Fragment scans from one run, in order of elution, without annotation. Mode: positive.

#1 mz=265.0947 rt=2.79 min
220.106:9 219.092:12 217.053:9 201.079:12 185.116:21 183.104:10 182.106:100 154.074:18 145.020:9 128.062:10

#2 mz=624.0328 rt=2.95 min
622.031:100 540.005:11 475.991:6 415.965:5 393.967:6 353.963:5 351.959:5 349.961:5 331.955:6 289.944:5

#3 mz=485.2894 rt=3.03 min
485.289:31 467.317:38 466.317:98 448.306:58 431.298:30 430.295:80 413.279:32 412.284:100 337.252:56 319.243:35

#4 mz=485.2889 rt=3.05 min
470.281:23 467.320:23 466.317:69 448.303:35 431.298:22 430.293:74 413.276:42 412.283:100 337.253:43 319.242:39

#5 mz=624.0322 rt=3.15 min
622.028:100 558.018:5 540.005:11 477.991:4 475.992:3 455.999:3 415.971:3 393.972:4 331.953:4 269.940:3

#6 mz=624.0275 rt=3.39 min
622.029:100 558.012:7 540.005:10 477.990:9 475.994:6 415.977:5 393.967:8 353.954:5 331.951:5 289.939:5

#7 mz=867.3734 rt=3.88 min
456.173:5 455.168:11 454.170:31 453.169:100

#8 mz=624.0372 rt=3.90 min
624.029:4 622.028:100 558.020:4 540.004:12 477.987:8 475.996:7 455.990:7 415.983:4 393.967:5 331.952:8

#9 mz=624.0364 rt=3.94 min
622.028:100 558.016:7 540.005:13 477.984:9 475.991:5 455.991:6 415.966:5 413.972:5 393.969:6 331.955:7

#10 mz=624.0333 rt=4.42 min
622.028:100 558.016:5 541.013:4 540.005:11 477.988:6 475.993:5 413.981:6 351.957:7 331.947:5 185.949:4

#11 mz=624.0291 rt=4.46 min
624.026:5 622.028:100 540.001:12 477.990:3 475.993:6 455.991:4 413.976:4 393.970:6 351.961:3 245.934:4

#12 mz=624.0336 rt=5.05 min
622.029:100 558.013:6 540.007:17 477.995:7 455.987:13 416.974:6 415.971:5 413.983:8 331.956:6 269.939:6

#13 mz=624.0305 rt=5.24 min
622.028:100 558.014:6 541.000:5 540.007:10 477.990:5 475.992:5 455.987:6 331.955:4 289.945:4 269.937:5

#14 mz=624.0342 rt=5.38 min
624.028:5 622.029:100 558.016:8 540.008:12 477.988:10 475.991:6 415.974:5 413.975:7 393.969:6 331.955:7

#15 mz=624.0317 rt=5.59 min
622.029:100 558.018:7 540.005:12 477.990:4 475.991:5 415.971:5 393.969:8 353.957:5 331.950:8 287.948:5

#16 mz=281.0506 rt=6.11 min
281.053:13 267.995:5 266.999:5 249.990:4 151.027:4 150.027:17 149.023:100 121.028:7

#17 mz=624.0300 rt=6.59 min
624.037:6 622.030:100 558.019:7 540.004:18 477.997:11 455.989:6 413.965:7 351.957:10 269.941:6 248.918:6

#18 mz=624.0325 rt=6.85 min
624.037:7 622.030:100 558.007:9 540.001:15 477.989:9 455.986:5 413.978:8 393.971:5 331.957:8 329.961:7

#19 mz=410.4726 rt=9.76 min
410.471:100 137.132:9

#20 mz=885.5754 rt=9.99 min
885.565:7 609.269:7 548.238:7 497.308:6 496.299:36 495.299:100 494.567:11 415.272:7 414.266:11 413.263:35

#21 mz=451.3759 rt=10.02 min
451.375:100 413.264:12

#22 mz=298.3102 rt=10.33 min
298.310:100 297.214:4 297.178:5

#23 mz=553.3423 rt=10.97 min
550.616:7 499.287:7 498.284:22 497.279:100 495.568:4 442.222:5 441.217:15

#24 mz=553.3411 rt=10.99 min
551.629:3 551.449:2 550.629:5 499.282:9 498.283:28 497.373:3 497.279:100 442.218:6 441.216:10 385.155:6

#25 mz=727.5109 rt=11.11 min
727.512:100 642.478:16 641.473:15 608.411:6 555.438:7 533.860:6 505.334:8 173.116:9 145.122:7 117.091:7

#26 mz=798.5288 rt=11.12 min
798.519:100 648.932:22 634.420:21 593.385:26 591.393:27 505.331:33 489.335:21 313.199:23 186.124:24 117.089:22

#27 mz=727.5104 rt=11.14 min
727.511:100 643.472:4 642.481:13 641.471:26 563.372:3 555.434:4 504.330:3 489.313:4 233.172:3 99.081:5

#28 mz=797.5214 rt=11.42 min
797.519:100 722.474:3 665.445:3 615.394:3 563.375:3 475.305:3 453.291:3 374.244:4 233.171:5 115.077:3

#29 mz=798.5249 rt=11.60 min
798.518:100 796.550:12 665.444:21 651.422:15 637.415:14 549.356:14 533.356:13 380.240:12 186.121:13 161.116:13

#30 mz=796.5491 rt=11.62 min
781.520:84 712.480:75 679.456:84 621.426:57 607.397:70 546.364:67 453.301:61 373.235:77 175.130:100 130.097:57

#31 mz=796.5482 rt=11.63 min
781.534:77 737.492:58 622.411:70 607.401:58 584.881:54 548.359:55 505.339:61 489.820:58 179.114:61 117.092:100

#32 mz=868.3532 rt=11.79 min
839.568:38 767.508:35 679.466:31 621.426:36 598.399:45 594.283:39 593.274:100 592.266:67 534.262:32 533.255:52

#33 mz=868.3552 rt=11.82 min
839.575:20 621.416:18 594.277:35 593.275:100 592.267:34 534.253:22 533.257:23 175.131:25 117.091:21 115.075:18

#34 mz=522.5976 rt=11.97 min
522.598:100 270.315:5

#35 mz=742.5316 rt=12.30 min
742.534:100 665.447:8 657.500:9 656.496:39 655.491:54 651.432:6 621.420:10 569.451:10 389.251:6 373.248:7

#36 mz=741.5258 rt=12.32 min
741.527:100 723.482:3 656.496:8 655.489:17 591.890:2 570.465:3 555.383:3 547.347:3 461.304:2 115.075:3

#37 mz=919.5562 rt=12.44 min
919.556:100 604.267:12 578.286:24 563.261:19 536.239:15 519.272:18 518.231:13 506.265:15 491.244:19 477.263:14

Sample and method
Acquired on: maXis
Run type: blank
Dataset: Cyanobacteria Plate 32 33 34
Keywords: cyanobacterial extracts
